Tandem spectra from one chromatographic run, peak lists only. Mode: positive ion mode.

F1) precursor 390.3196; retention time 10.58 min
355.283 999
95.085 329
81.070 305
155.142 229
109.101 217
299.257 153
83.085 152
241.178 135
97.101 134
263.236 114
245.225 113
173.117 105
123.116 104
177.126 90
85.101 88
135.116 87
281.246 84
159.116 81

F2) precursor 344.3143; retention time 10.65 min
88.075 999
283.262 502
344.314 432
106.086 260
295.224 152
277.214 75
95.085 70
81.070 50
309.241 37
121.100 35
109.101 35
147.116 33
93.069 30

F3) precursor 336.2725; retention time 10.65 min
117.054 999
179.091 311
85.101 212
151.096 125
89.059 114
319.246 56
107.070 50
87.044 47
319.283 39
119.070 35
133.085 35

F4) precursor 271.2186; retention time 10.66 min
130.158 999
271.219 173
172.115 157
116.052 76
83.085 61

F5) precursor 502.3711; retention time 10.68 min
89.059 999
133.085 676
121.064 521
359.205 520
165.090 428
291.230 383
485.346 267
247.205 247
85.101 212
177.112 183
147.080 126
209.116 123
87.044 83
93.069 75
149.096 70
271.152 59
91.054 52
249.146 47

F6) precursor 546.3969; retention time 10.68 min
89.059 999
133.085 682
121.064 381
291.231 353
165.090 252
85.101 229
469.258 172
177.112 167
529.372 147
247.204 146
149.096 137
409.234 136
147.079 128
209.116 117
403.231 94
135.079 94
87.044 90
147.116 87

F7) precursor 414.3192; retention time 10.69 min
271.153 999
121.064 656
89.059 478
165.090 460
133.085 233
85.101 201
209.116 125
397.293 91
93.069 83
291.230 71
177.111 61
147.080 54
247.205 51
183.101 42

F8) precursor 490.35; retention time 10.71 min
336.324 999
81.070 688
368.350 678
95.085 643
319.298 564
109.101 529
115.075 476
83.085 392
97.101 325
135.116 296
123.116 295
121.101 295
301.288 234
117.090 200
133.100 198
111.116 196
107.085 187
137.132 154

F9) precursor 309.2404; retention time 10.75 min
277.215 999
249.220 344
95.085 262
81.070 220
109.101 197
85.065 178
231.209 176
107.085 141
123.116 132
121.101 122
93.069 115
165.126 111
97.101 107
179.143 98
113.059 92
83.085 90
135.116 88
133.101 82

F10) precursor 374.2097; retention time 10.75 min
105.069 999
270.147 384
166.086 319
293.209 109
279.231 72
311.221 68
237.184 38
247.205 36

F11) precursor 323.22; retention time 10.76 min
291.194 999
165.090 741
193.121 698
171.101 260
107.085 242
245.189 208
125.096 195
179.106 194
109.101 175
135.080 154
93.070 147
151.111 121
153.090 120
97.101 117
263.200 112
79.054 109
203.126 93
177.127 90

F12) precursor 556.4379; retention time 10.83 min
89.059 999
133.085 485
85.101 175
177.111 146
257.247 75
117.090 67
87.044 61
539.413 59
371.226 45
97.101 42
111.116 32

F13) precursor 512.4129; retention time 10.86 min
89.059 999
133.085 633
177.112 206
85.101 191
495.387 126
327.200 97
257.247 82
117.090 58
301.272 49
87.044 38
97.101 36
283.174 32

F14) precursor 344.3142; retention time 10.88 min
106.086 999
88.075 469
283.262 186
344.314 171
326.303 32

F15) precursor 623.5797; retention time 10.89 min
592.539 999
198.184 310
197.200 281
574.527 190
394.380 134
377.350 94
378.334 34

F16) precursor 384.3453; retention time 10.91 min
335.293 999
352.319 610
228.195 500
95.085 461
81.070 417
109.101 290
123.116 166
111.116 166
83.085 157
226.179 135
317.282 133
97.101 120
121.101 97
161.132 94
137.132 86
243.194 84
196.169 81
107.085 79

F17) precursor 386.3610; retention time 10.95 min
336.324 999
368.351 884
319.298 665
337.272 591
95.085 590
83.085 579
97.101 576
81.070 546
109.101 371
301.287 324
111.116 235
123.116 228
135.116 222
133.101 198
121.101 195
354.334 160
119.085 142
107.085 136

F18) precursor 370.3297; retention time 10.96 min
106.086 999
88.075 487
370.330 185
309.277 158
352.320 38

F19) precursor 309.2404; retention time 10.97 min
277.215 999
151.111 324
93.069 288
81.070 265
107.085 246
125.095 212
95.049 209
161.132 195
133.101 176
95.085 173
79.054 172
105.069 166
149.132 162
147.116 143
109.101 137
203.126 137
135.116 131
121.101 127

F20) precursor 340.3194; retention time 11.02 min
97.101 999
83.085 907
81.070 800
95.085 776
340.324 577
109.101 541
111.117 534
305.281 440
123.116 378
141.127 325
121.100 298
133.101 255
135.116 248
287.271 238
175.147 236
125.132 222
149.132 212
161.132 192

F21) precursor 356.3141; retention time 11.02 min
212.200 999
321.277 867
228.195 784
95.085 757
109.101 694
127.111 513
156.138 494
175.147 480
121.101 348
81.070 330
83.085 311
135.116 299
339.289 284
193.158 280
97.101 279
177.163 235
100.075 232
190.126 214

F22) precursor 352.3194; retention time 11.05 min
335.293 999
95.085 651
81.070 527
109.101 382
317.282 270
352.323 267
83.085 236
121.101 204
123.116 177
97.101 159
135.116 146
93.069 141
107.085 137
149.132 115
299.272 98
307.297 88
137.132 85
173.132 80

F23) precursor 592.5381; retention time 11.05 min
592.538 999
197.200 424
198.184 327
574.528 214
394.377 165
377.351 143
180.174 86
378.335 55
163.148 29
376.368 21
81.070 17
95.085 16
107.085 16
124.111 15
121.101 15
83.085 14

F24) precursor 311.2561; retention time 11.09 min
279.230 999
153.127 672
95.085 539
81.070 512
135.116 450
109.101 402
121.101 396
93.069 370
107.085 324
83.085 318
183.137 235
261.220 207
123.116 190
137.132 170
97.101 163
233.225 162
243.209 158
251.236 154

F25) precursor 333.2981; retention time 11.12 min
89.059 999
151.096 436
85.101 224
133.085 201
107.069 74
315.265 68

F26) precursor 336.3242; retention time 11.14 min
95.085 999
319.298 911
81.070 866
109.101 686
83.085 550
97.101 526
301.287 523
336.324 500
121.101 367
123.116 353
135.116 304
147.116 236
133.101 231
107.085 224
93.069 211
161.132 206
111.116 194
119.085 174

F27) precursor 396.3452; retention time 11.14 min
198.184 999
396.346 719
378.332 177
216.194 130
95.085 111
335.294 108
83.085 101
121.101 57
97.101 46
81.070 46
109.101 45
107.085 39
181.159 38

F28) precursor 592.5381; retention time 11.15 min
592.538 999
197.200 411
198.184 352
574.528 210
394.377 171
377.351 140
180.174 85
378.335 56
163.148 30
376.367 19
107.085 18
121.101 18
81.070 17
181.159 14
97.101 14
95.085 13

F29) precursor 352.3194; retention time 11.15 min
95.085 999
81.070 911
109.101 653
317.282 646
335.294 602
123.116 385
121.100 358
93.069 349
135.116 348
83.085 312
334.310 253
137.132 216
149.132 180
97.101 175
79.054 173
107.085 109
163.148 106
151.148 96

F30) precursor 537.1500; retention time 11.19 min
282.277 999
281.292 310
299.305 235
355.068 158
91.057 79
299.060 73
225.041 63
91.912 44
368.311 34
93.040 33
93.069 32
114.094 31

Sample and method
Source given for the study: environmental samples
Instrument: Q Exactive
Extract: solid phase extraction (PPL), methanol
Material: soil dissolved organic matter
Setting: Amazon rain-forest soil
Method: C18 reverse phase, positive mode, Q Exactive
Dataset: Soil DOM
Tags: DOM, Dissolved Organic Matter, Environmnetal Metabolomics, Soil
